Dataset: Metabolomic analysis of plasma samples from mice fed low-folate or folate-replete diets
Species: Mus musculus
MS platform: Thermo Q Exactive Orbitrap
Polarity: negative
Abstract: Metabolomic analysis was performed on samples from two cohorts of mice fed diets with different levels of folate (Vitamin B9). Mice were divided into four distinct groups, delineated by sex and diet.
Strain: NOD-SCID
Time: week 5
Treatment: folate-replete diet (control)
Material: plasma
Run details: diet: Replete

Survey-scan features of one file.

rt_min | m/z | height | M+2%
0.25 | 94.981 | 3.2e6 | -
0.27 | 172.958 | 5.4e5 | -
0.45 | 172.958 | 5.7e5 | -
0.71 | 94.981 | 3.4e6 | -
0.81 | 94.981 | 3.4e6 | -
1.29 | 94.981 | 3.2e6 | -
1.35 | 166.055 | 3.1e6 | -
1.35 | 172.958 | 6.4e5 | -
1.37 | 94.981 | 3.5e6 | -
1.41 | 172.958 | 6.0e5 | -
1.49 | 366.015 | 3.8e5 | -
1.49 | 367.013 | 3.2e5 | -
1.51 | 465.306 | 2.4e6 | 3
1.51 | 296.086 | 7.1e5 | -
1.51 | 297.085 | 5.7e5 | -
1.53 | 885.557 | 9.8e6 | 22
1.53 | 278.226 | 8.3e5 | -
1.53 | 484.307 | 6.4e5 | -
1.53 | 98.398 | 4.8e5 | -
1.53 | 618.481 | 3.4e5 | -
1.55 | 857.526 | 1.6e6 | -
1.55 | 654.306 | 1.2e6 | -
1.55 | 883.541 | 7.7e5 | -
1.55 | 745.509 | 4.6e5 | -
1.55 | 773.540 | 3.8e5 | -
1.55 | 909.556 | 2.8e5 | -
1.55 | 627.503 | 2.6e5 | -
1.57 | 557.460 | 9.7e5 | -
1.57 | 945.362 | 7.3e5 | 19
1.57 | 861.557 | 6.7e5 | 17
1.57 | 559.476 | 6.0e5 | -
1.57 | 284.260 | 5.0e5 | -
1.57 | 555.444 | 4.7e5 | -
1.57 | 282.281 | 4.7e5 | -
1.57 | 328.287 | 3.5e5 | -
1.57 | 626.275 | 3.2e5 | -
1.59 | 312.292 | 1.7e6 | -
1.59 | 833.524 | 4.6e5 | -
1.59 | 860.545 | 2.7e5 | -
1.61 | 842.563 | 4.6e6 | -
1.61 | 866.563 | 3.5e6 | -
1.61 | 429.375 | 3.9e5 | -
1.61 | 738.512 | 3.6e5 | -
1.61 | 840.547 | 2.8e5 | -
1.63 | 892.578 | 4.6e5 | -
1.63 | 762.514 | 4.4e5 | -
1.63 | 671.469 | 4.0e5 | -
1.63 | 816.546 | 3.8e5 | -
1.65 | 818.561 | 1.1e7 | -
1.65 | 844.578 | 2.9e6 | -
1.65 | 870.594 | 1.9e6 | -
1.65 | 325.185 | 1.2e6 | -
1.65 | 329.249 | 1.1e6 | -
1.65 | 894.593 | 1.1e6 | -
1.65 | 766.545 | 4.4e5 | -
1.65 | 339.201 | 4.4e5 | -
1.65 | 311.296 | 4.1e5 | -
1.65 | 873.612 | 3.1e5 | -
1.67 | 309.281 | 1.6e6 | -
1.67 | 307.265 | 1.2e6 | -
1.67 | 90.954 | 5.6e5 | -
1.67 | 697.486 | 4.7e5 | -
1.67 | 698.491 | 3.9e5 | -
1.67 | 699.500 | 3.6e5 | -
1.67 | 501.396 | 3.4e5 | -
1.67 | 756.560 | 3.1e5 | -
1.67 | 114.936 | 3.1e5 | -
1.67 | 91.066 | 2.6e5 | -
1.69 | 283.265 | 1.5e7 | 2
1.69 | 327.234 | 8.5e6 | 4
1.69 | 303.234 | 7.9e6 | 2
1.69 | 846.594 | 4.9e6 | 20
1.69 | 298.944 | 2.1e6 | -
1.69 | 311.169 | 1.5e6 | -
1.69 | 265.148 | 7.7e5 | -
1.69 | 331.265 | 5.0e5 | -
1.69 | 447.350 | 3.5e5 | -
1.69 | 473.365 | 3.3e5 | -
1.69 | 295.265 | 2.7e5 | -
1.71 | 279.234 | 8.1e7 | 3
1.71 | 281.249 | 6.8e7 | 2
1.71 | 305.249 | 1.8e6 | -
1.71 | 821.579 | 1.4e6 | 9
1.71 | 269.249 | 8.6e5 | -
1.71 | 297.154 | 7.0e5 | -
1.71 | 255.247 | 6.0e5 | -
1.71 | 726.518 | 2.7e5 | -
1.71 | 794.561 | 2.7e5 | -
1.73 | 277.218 | 1.5e7 | 4
1.73 | 374.246 | 5.0e6 | 3
1.73 | 445.334 | 4.1e5 | -
1.73 | 896.604 | 2.7e5 | -
1.73 | 196.985 | 2.7e5 | -
1.74 | 255.234 | 8.0e7 | 2
1.74 | 253.218 | 2.8e7 | 2
1.74 | 301.218 | 8.4e5 | -
1.74 | 344.155 | 5.1e5 | -
1.74 | 301.149 | 5.1e5 | -
1.74 | 507.274 | 4.9e5 | -
1.74 | 319.229 | 3.4e5 | -
